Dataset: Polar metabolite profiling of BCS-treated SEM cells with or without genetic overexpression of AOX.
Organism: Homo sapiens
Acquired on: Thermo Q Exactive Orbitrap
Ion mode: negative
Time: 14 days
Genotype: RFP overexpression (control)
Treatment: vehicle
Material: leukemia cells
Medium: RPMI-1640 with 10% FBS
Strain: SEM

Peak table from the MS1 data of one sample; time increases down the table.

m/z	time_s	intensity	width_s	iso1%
228.008	290	1.2e6	7	-
155.976	290	1.0e6	6	-
154.996	291	1.3e6	6	-
247.977	291	8.9e5	6	-
307.015	292	1.3e6	10	-
275.013	293	1.1e6	3	-
173.007	294	1.1e6	12	-
138.943	296	1.1e6	15	-
273.965	298	3.6e5	6	-
306.843	300	1.3e6	15	-
395.758	300	8.5e5	8	-
335.016	307	9.2e5	12	-
275.013	307	1.1e6	20	-
257.922	310	8.4e5	4	-
140.990	312	1.2e6	7	-
139.029	312	1.2e6	15	-
307.128	313	9.7e5	8	-
396.175	313	9.8e5	8	-
263.973	314	5.9e5	6	-
241.974	315	1.2e6	16	-
303.957	316	8.0e5	13	-
228.008	316	1.2e6	7	-
278.997	321	8.6e5	7	-
310.976	322	1.0e6	6	-
259.949	323	5.3e5	7	-
138.942	323	1.1e6	12	-
307.128	325	1.2e6	5	-
153.988	326	1.4e6	7	-
260.013	329	9.6e5	7	-
303.957	329	7.1e5	7	-
394.741	330	1.4e6	7	-
164.018	331	1.1e6	6	-
167.988	332	1.4e6	7	-
243.989	332	1.2e6	50	-
138.942	332	1.2e6	6	-
197.737	332	1.0e6	10	-
140.991	340	1.2e6	7	-
303.957	341	7.4e5	6	-
154.996	341	1.3e6	9	-
353.974	341	1.2e6	7	-
173.006	341	1.2e6	6	-
241.974	341	1.2e6	7	-
212.018	342	1.1e6	6	-
307.015	344	1.3e6	6	-
154.993	344	9.7e5	4	-
126.986	344	7.1e5	13	-
230.008	345	1.4e6	7	-
123.015	347	1.3e6	22	-
165.997	347	6.2e5	16	-
293.176	347	6.0e5	27	-
299.034	347	4.7e5	5	-
378.970	347	3.4e5	16	-
307.127	347	2.3e5	4	-
594.978	348	7.0e5	18	-
379.978	348	1.1e6	21	-
120.999	348	9.3e5	15	-
273.999	348	9.1e5	21	-
75.009	348	8.2e5	16	-
325.185	348	5.3e5	2	-
93.034	348	3.4e5	15	-
399.961	348	2.8e5	3	-
348.996	348	2.7e5	28	-
161.036	348	2.5e5	40	-
226.018	348	2.3e5	6	-
237.124	348	2.0e5	7	-
426.938	349	7.3e5	3	-
246.005	350	2.3e5	7	-
261.149	350	1.6e5	6	-
183.000	351	1.1e6	16	-
813.926	351	4.1e5	12	-
157.087	351	2.9e5	138	-
165.019	351	2.6e5	25	-
371.066	351	1.8e5	15	-
297.153	351	1.1e5	4	-
230.019	351	9.3e4	6	-
286.919	352	6.2e5	76	-
223.028	352	2.8e5	19	-
165.041	353	9.1e5	47	-
368.010	353	4.1e5	46	-
294.993	353	2.4e5	9	-
244.007	353	1.9e5	6	-
472.943	353	1.5e5	7	-
297.047	354	5.4e5	18	-
117.019	354	4.8e5	67	-
153.993	354	4.8e5	7	-
129.056	354	3.4e5	19	-
76.970	354	2.0e5	13	-
291.007	354	1.9e5	4	-
382.983	354	1.8e5	28	-
261.062	354	1.5e5	10	-
235.170	354	1.4e5	6	-
249.150	354	1.3e5	12	-
269.249	354	1.1e5	15	-
245.039	354	1.0e5	3	-
298.047	354	8.2e4	10	-
157.123	356	1.2e6	143	-
625.952	356	7.3e5	14	-
227.202	356	3.6e5	62	-
394.750	356	3.3e5	5	-
776.963	356	3.0e5	16	-
